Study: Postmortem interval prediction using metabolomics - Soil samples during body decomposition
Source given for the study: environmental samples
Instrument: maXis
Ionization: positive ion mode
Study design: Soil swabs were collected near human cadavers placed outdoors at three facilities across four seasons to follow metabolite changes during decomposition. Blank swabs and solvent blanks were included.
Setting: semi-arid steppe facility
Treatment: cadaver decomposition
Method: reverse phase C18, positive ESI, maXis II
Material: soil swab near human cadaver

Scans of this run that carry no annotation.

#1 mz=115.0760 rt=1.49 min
115.073:100 83.814:5

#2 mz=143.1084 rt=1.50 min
143.105:100 97.103:11 107.071:11 107.084:10 108.094:9 85.055:8 125.094:7 103.056:3

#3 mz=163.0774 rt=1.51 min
105.035:100 105.015:8

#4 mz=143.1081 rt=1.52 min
143.109:100 97.099:36 125.093:29 131.974:21 114.079:16 126.100:14 98.031:5

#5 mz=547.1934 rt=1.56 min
337.109:100 338.124:22 233.077:16 338.066:8 499.057:5 160.992:5 233.008:5 197.018:5 332.795:4 436.158:4

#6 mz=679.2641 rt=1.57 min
365.133:100 337.106:67 365.064:14 366.134:14 338.118:12 367.096:5

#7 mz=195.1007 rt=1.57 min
195.102:100 195.066:41 194.098:17 194.118:9

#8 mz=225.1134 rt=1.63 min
207.134:100 123.086:97 109.102:94 203.060:89 113.062:80 141.960:52 139.078:34

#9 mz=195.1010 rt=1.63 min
133.072:100

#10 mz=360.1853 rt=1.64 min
163.076:100 105.034:21 181.055:16 262.997:16 261.066:15 317.196:13 189.061:12 344.170:12 190.071:11 209.079:10 339.184:9 183.103:9 235.059:9 343.156:9 205.007:9 199.058:7 303.189:6 218.852:5 164.971:4

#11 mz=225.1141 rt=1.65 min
225.112:100 176.023:11 105.038:10 136.084:9 165.092:9 189.093:9 209.115:6 189.118:4

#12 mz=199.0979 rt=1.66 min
199.100:100 175.990:22 95.051:18 196.900:18 160.130:14
